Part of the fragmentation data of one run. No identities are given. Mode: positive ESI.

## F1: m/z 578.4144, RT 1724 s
mz_array: [105.0620, 119.0911, 313.2749, 324.7587, 339.2347, 493.3028, 575.3694, 576.3791, 576.5139, 578.4128]
intensity_array: [31, 14, 17, 16, 16, 18, 42, 42, 25, 999]

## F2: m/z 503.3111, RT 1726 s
mz_array: [293.2548, 365.2734, 369.2567, 389.2368, 459.3136, 483.2516, 485.3006, 486.3069, 501.2843, 503.3107]
intensity_array: [12, 14, 16, 16, 28, 22, 56, 27, 170, 999]

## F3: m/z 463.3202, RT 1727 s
mz_array: [91.0494, 93.0635, 95.0819, 105.0651, 107.0842, 119.0850, 269.2212, 307.2424, 461.3179, 463.3171]
intensity_array: [244, 253, 490, 962, 363, 477, 239, 259, 375, 999]

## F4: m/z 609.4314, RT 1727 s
mz_array: [266.1476, 275.2239, 285.2773, 327.1888, 353.2174, 397.2359, 523.4052, 564.3467, 600.9399, 607.3476]
intensity_array: [262, 381, 999, 300, 662, 471, 278, 278, 278, 262]

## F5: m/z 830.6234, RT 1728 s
mz_array: [282.1531, 329.2548, 407.2023, 423.3053, 432.3218, 519.3211, 525.3760, 814.6299, 815.5750, 830.6254]
intensity_array: [238, 259, 259, 396, 289, 259, 249, 238, 309, 999]

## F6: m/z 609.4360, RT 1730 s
mz_array: [133.0820, 265.1651, 275.2139, 285.2794, 309.2018, 327.1968, 329.3109, 330.2952, 353.2154, 397.2339]
intensity_array: [999, 408, 370, 885, 391, 463, 699, 307, 394, 335]

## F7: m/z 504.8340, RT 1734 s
mz_array: [324.2072, 328.1903, 342.2044, 360.2037, 395.2660, 413.2611, 441.2720, 442.2734, 455.3675, 456.2771]
intensity_array: [890, 460, 802, 423, 999, 379, 948, 438, 510, 474]

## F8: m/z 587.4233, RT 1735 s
mz_array: [105.0613, 265.1724, 283.1654, 285.2812, 291.2191, 307.3043, 308.2857, 353.2215, 456.3407, 571.4327]
intensity_array: [902, 745, 955, 859, 902, 999, 543, 929, 639, 754]

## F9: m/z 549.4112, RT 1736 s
mz_array: [107.0789, 117.0868, 130.0627, 268.1928, 349.2468, 407.2871, 408.3161, 465.3285, 533.3569, 546.3834]
intensity_array: [567, 999, 416, 464, 480, 815, 440, 623, 512, 599]

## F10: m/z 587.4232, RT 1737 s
mz_array: [131.0643, 133.0815, 265.1647, 283.1719, 285.2749, 293.1667, 311.2007, 335.2435, 397.2295, 441.2543]
intensity_array: [450, 736, 883, 740, 999, 459, 450, 397, 504, 401]

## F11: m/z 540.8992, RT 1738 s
mz_array: [105.0726, 109.1019, 117.0893, 145.1035, 273.2330, 296.3182, 464.3589, 523.4067, 524.4284, 538.5862]
intensity_array: [272, 136, 313, 139, 182, 180, 139, 148, 148, 999]

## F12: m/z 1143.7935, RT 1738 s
mz_array: [370.2585, 371.2568, 441.2666, 442.3025, 483.3431, 596.4180, 1008.6494, 1108.7516, 1109.7617, 1126.7762]
intensity_array: [500, 319, 846, 383, 904, 519, 393, 999, 660, 320]

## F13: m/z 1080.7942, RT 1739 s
mz_array: [117.0885, 301.1933, 316.1047, 384.2761, 498.2270, 951.0132, 1009.6804, 1066.7272, 1068.7747, 1080.7834]
intensity_array: [176, 45, 46, 81, 47, 45, 63, 62, 51, 999]

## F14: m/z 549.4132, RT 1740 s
mz_array: [117.0923, 296.1613, 297.2583, 331.2322, 349.2483, 366.2054, 367.2649, 407.2920, 435.2260, 465.3615]
intensity_array: [999, 156, 156, 233, 227, 156, 248, 460, 159, 230]

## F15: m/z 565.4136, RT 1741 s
mz_array: [107.0811, 281.2927, 285.2718, 329.3029, 353.2165, 357.1447, 547.3393, 562.5665, 563.5679, 565.4141]
intensity_array: [329, 437, 611, 832, 473, 381, 408, 999, 414, 417]

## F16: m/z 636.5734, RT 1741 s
mz_array: [97.0598, 271.7666, 380.3277, 381.3312, 481.3994, 482.3699, 495.4448, 496.4181, 634.3442, 634.4717]
intensity_array: [51, 61, 999, 333, 63, 70, 93, 96, 58, 55]

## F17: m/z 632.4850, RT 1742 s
mz_array: [269.1729, 291.2259, 331.2589, 335.2500, 337.2011, 355.2099, 356.2095, 380.3291, 481.3489, 615.4438]
intensity_array: [312, 331, 200, 526, 447, 581, 216, 680, 999, 684]

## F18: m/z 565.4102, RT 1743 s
mz_array: [133.0853, 283.1731, 285.2814, 309.1921, 312.3195, 327.1960, 329.3002, 353.2103, 397.2421, 562.5562]
intensity_array: [714, 296, 999, 321, 267, 416, 434, 381, 481, 331]

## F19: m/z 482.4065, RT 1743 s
mz_array: [107.0769, 117.0645, 283.1732, 284.1676, 424.3326, 462.2800, 465.3710, 466.3817, 480.2927, 480.5422]
intensity_array: [87, 94, 999, 156, 72, 133, 559, 140, 81, 112]

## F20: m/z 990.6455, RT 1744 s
mz_array: [324.2123, 338.2289, 342.2079, 356.2339, 395.2594, 455.3003, 668.4244, 671.4255, 976.5944, 990.6524]
intensity_array: [993, 514, 567, 552, 494, 488, 473, 497, 464, 999]

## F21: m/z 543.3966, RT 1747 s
mz_array: [105.0627, 119.0877, 270.0246, 292.0645, 305.2513, 311.1842, 391.3033, 426.1045, 501.2727, 527.3662]
intensity_array: [465, 574, 517, 715, 522, 488, 488, 477, 999, 511]

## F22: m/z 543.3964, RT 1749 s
mz_array: [117.0833, 133.0852, 285.2840, 292.0512, 309.1913, 329.2961, 391.3396, 397.2421, 415.2504, 426.1244]
intensity_array: [298, 805, 306, 289, 999, 400, 286, 446, 381, 344]

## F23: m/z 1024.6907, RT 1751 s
mz_array: [340.2437, 441.2668, 453.3235, 665.4811, 666.4813, 685.4397, 686.4446, 1008.6524, 1009.6516, 1024.6868]
intensity_array: [592, 266, 293, 451, 238, 999, 479, 463, 325, 257]

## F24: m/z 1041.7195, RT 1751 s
mz_array: [340.2453, 341.2497, 441.2681, 453.3261, 454.3295, 665.4822, 685.4410, 686.4587, 1024.6799, 1025.6892]
intensity_array: [818, 290, 540, 869, 285, 316, 971, 299, 999, 565]

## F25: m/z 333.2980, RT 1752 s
mz_array: [104.0634, 105.0686, 107.0819, 109.0957, 133.0786, 144.0821, 290.3235, 292.1294, 306.2451, 317.2504]
intensity_array: [358, 505, 999, 63, 452, 74, 652, 315, 242, 337]

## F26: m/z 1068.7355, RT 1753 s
mz_array: [310.2082, 311.2078, 325.1777, 384.2691, 685.4308, 1048.6737, 1049.6967, 1050.6968, 1066.6707, 1068.7417]
intensity_array: [339, 194, 191, 238, 222, 315, 802, 203, 175, 999]

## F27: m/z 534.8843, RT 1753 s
mz_array: [107.0744, 115.0515, 270.2137, 283.2527, 289.2396, 424.3517, 503.3828, 516.4042, 532.4336, 533.3334]
intensity_array: [999, 452, 462, 490, 405, 424, 434, 415, 386, 659]

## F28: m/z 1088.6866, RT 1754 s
mz_array: [384.2696, 441.2714, 484.3271, 497.3555, 498.3567, 686.4356, 710.5376, 1069.7008, 1070.7062, 1088.6794]
intensity_array: [76, 53, 53, 60, 53, 84, 51, 119, 73, 999]

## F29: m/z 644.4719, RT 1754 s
mz_array: [105.0717, 117.0867, 291.2329, 371.2250, 407.3126, 408.3166, 459.2950, 609.5009, 627.4749, 642.4703]
intensity_array: [283, 708, 261, 352, 352, 261, 323, 367, 265, 999]

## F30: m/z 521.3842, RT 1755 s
mz_array: [133.0812, 176.1026, 270.0753, 285.2880, 288.0833, 289.0847, 300.0817, 330.1369, 386.1141, 404.1315]
intensity_array: [115, 113, 713, 210, 999, 136, 153, 234, 161, 189]

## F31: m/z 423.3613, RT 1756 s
mz_array: [96.0733, 127.1089, 128.1092, 140.1067, 185.1170, 365.1953, 405.3455, 406.3559, 407.3315, 421.3237]
intensity_array: [97, 999, 127, 685, 62, 87, 627, 211, 145, 112]

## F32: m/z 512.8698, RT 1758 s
mz_array: [105.0766, 107.0834, 119.0858, 327.2030, 349.1452, 365.2310, 459.2961, 504.9579, 510.2765, 510.5197]
intensity_array: [340, 546, 792, 706, 340, 479, 366, 320, 486, 999]

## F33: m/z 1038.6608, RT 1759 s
mz_array: [336.2175, 338.2330, 354.2230, 356.2388, 441.2672, 453.3279, 467.3038, 685.4416, 1020.6342, 1024.6824]
intensity_array: [488, 584, 489, 642, 809, 999, 532, 714, 603, 627]

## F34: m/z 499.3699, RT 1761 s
mz_array: [112.0874, 130.0367, 133.0856, 277.2176, 291.2183, 327.2151, 329.2917, 415.2555, 480.4597, 497.3578]
intensity_array: [580, 551, 999, 544, 808, 566, 507, 463, 698, 602]

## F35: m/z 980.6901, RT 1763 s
mz_array: [302.0952, 357.1374, 423.2741, 428.2666, 527.3898, 591.5070, 950.6120, 964.6574, 965.6920, 980.6981]
intensity_array: [105, 116, 186, 111, 104, 135, 126, 133, 105, 999]

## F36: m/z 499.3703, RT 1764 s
mz_array: [89.0560, 133.0899, 285.2767, 309.2078, 327.1984, 357.1519, 371.2363, 397.2486, 416.2318, 497.3517]
intensity_array: [381, 999, 480, 389, 661, 759, 425, 405, 381, 421]

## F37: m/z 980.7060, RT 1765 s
mz_array: [133.0843, 135.0941, 151.1473, 261.0210, 295.2316, 308.2050, 356.2511, 963.6588, 964.6899, 980.7073]
intensity_array: [98, 91, 89, 100, 111, 95, 97, 179, 133, 999]

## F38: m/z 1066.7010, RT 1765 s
mz_array: [328.1854, 342.1937, 382.2482, 400.2680, 441.2659, 685.4440, 1048.6816, 1049.6880, 1050.6808, 1066.6930]
intensity_array: [131, 117, 178, 129, 213, 137, 644, 333, 165, 999]

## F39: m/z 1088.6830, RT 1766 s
mz_array: [844.5002, 845.4969, 975.6011, 976.6341, 1016.6466, 1017.6009, 1068.7113, 1070.6598, 1086.7264, 1088.6792]
intensity_array: [11, 11, 13, 6, 8, 8, 8, 9, 7, 999]

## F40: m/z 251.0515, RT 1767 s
mz_array: [95.0470, 96.0506, 101.0555, 116.0496, 116.0944, 127.0488, 128.0635, 130.0693, 152.0644, 153.0679]
intensity_array: [288, 126, 126, 144, 159, 141, 147, 135, 999, 173]

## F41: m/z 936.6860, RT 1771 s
mz_array: [117.0901, 133.0905, 259.1264, 310.0679, 338.0978, 483.0803, 549.4875, 550.4265, 744.5499, 921.6271]
intensity_array: [689, 999, 676, 676, 732, 816, 703, 619, 732, 746]

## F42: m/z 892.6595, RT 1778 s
mz_array: [285.2865, 396.7916, 445.3254, 487.3869, 503.3026, 504.3467, 504.5078, 505.3345, 775.4622, 877.6138]
intensity_array: [432, 450, 819, 423, 504, 603, 459, 999, 513, 657]

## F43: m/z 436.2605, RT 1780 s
mz_array: [109.1024, 111.0725, 135.0798, 153.0647, 251.0383, 252.0525, 273.2827, 281.2376, 292.0684, 295.2173]
intensity_array: [82, 78, 71, 67, 999, 101, 71, 93, 81, 78]

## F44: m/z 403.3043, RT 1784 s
mz_array: [95.0737, 101.0504, 113.0910, 142.1186, 171.1356, 221.1440, 277.2151, 295.2289, 296.2445, 365.3143]
intensity_array: [299, 435, 497, 333, 440, 350, 999, 677, 384, 689]

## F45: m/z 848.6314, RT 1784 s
mz_array: [330.2961, 423.2931, 445.3340, 461.3219, 635.3769, 636.3826, 831.5907, 832.6112, 833.6090, 848.6232]
intensity_array: [118, 112, 370, 67, 74, 76, 167, 518, 211, 999]

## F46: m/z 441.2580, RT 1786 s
mz_array: [93.0642, 95.0797, 108.0893, 147.1126, 324.0789, 357.1460, 358.1346, 423.0459, 439.3146, 441.2540]
intensity_array: [260, 208, 132, 117, 369, 249, 115, 138, 179, 999]

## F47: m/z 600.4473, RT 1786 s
mz_array: [107.0749, 117.0962, 270.0260, 291.2258, 415.2445, 501.3035, 566.4014, 567.3732, 583.4419, 584.4274]
intensity_array: [734, 999, 644, 584, 632, 457, 626, 463, 488, 554]

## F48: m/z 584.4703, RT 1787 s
mz_array: [133.0976, 323.2025, 327.1931, 371.2244, 372.2297, 373.2237, 413.1787, 485.2989, 566.3992, 582.4611]
intensity_array: [43, 46, 69, 999, 114, 50, 73, 97, 44, 47]

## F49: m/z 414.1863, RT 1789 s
mz_array: [273.0267, 274.0357, 291.1851, 295.2232, 314.0645, 333.1721, 365.3152, 411.7773, 414.1879]
intensity_array: [999, 118, 22, 37, 49, 22, 21, 24, 419]

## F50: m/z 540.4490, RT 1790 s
mz_array: [119.0837, 133.0816, 292.0563, 327.1971, 328.1983, 329.2025, 537.5701, 538.3922, 538.5887, 540.4535]
intensity_array: [74, 75, 64, 999, 114, 83, 115, 112, 766, 83]

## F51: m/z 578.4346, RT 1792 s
mz_array: [117.0898, 130.1546, 291.2186, 292.2231, 349.2602, 360.1346, 367.2772, 407.2972, 478.1333, 576.3787]
intensity_array: [999, 270, 403, 244, 284, 241, 281, 422, 615, 339]

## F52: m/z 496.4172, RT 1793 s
mz_array: [102.1272, 130.0437, 133.0852, 283.1734, 284.1833, 494.5625]
intensity_array: [28, 36, 27, 327, 37, 999]

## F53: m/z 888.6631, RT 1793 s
mz_array: [300.2165, 351.2596, 357.1682, 365.2683, 483.2517, 499.3060, 500.2919, 501.2681, 502.2869, 656.9722]
intensity_array: [112, 114, 133, 117, 258, 120, 135, 999, 203, 130]

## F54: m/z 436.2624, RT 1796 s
mz_array: [95.0415, 100.1075, 109.0994, 113.0970, 119.0999, 153.0676, 251.0448, 252.0428, 277.2061, 357.1560]
intensity_array: [91, 89, 119, 89, 91, 102, 999, 157, 263, 108]

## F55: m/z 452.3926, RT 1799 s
mz_array: [93.0689, 105.0673, 127.1115, 161.1326, 301.2690, 302.2830, 322.2657, 413.1801, 414.1859, 435.3697]
intensity_array: [270, 235, 265, 245, 789, 240, 255, 999, 245, 584]

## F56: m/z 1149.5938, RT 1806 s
mz_array: [283.2648, 338.2293, 371.2153, 650.6767, 1137.7644, 1144.7966, 1146.7145, 1146.9788, 1147.6941, 1149.5890]
intensity_array: [12, 9, 15, 11, 12, 10, 11, 9, 10, 999]

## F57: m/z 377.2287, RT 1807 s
mz_array: [58.0145, 91.0486, 98.9778, 105.0671, 129.0856, 130.0337, 133.0804, 156.1427, 157.1477, 290.2121]
intensity_array: [402, 350, 577, 402, 360, 391, 402, 999, 443, 360]

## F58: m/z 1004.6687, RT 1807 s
mz_array: [324.2182, 328.1952, 338.2310, 342.2063, 356.2478, 360.1935, 395.2598, 441.2689, 455.2975, 647.6677]
intensity_array: [555, 368, 524, 999, 355, 384, 381, 768, 973, 887]

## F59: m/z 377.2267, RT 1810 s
mz_array: [105.0636, 115.0741, 125.0634, 156.1373, 225.0941, 299.2670, 340.2783, 343.2318, 357.3341, 375.2623]
intensity_array: [276, 347, 298, 999, 234, 205, 269, 248, 213, 227]

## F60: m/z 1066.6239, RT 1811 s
mz_array: [455.2767, 724.4621, 725.4754, 1022.6594, 1023.6769, 1048.6212, 1049.6259, 1050.6293, 1052.7001, 1066.6339]
intensity_array: [70, 65, 57, 77, 55, 139, 55, 59, 41, 999]

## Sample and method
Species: Bacillus velezensis
MS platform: micrOTOF-Q II
This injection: insecticidal activity class: C; medium: A1 liquid medium; material: bacterial culture extract; method: C18 reverse phase, ESI positive, micrOTOF-Q II; extract: ethyl acetate
Project: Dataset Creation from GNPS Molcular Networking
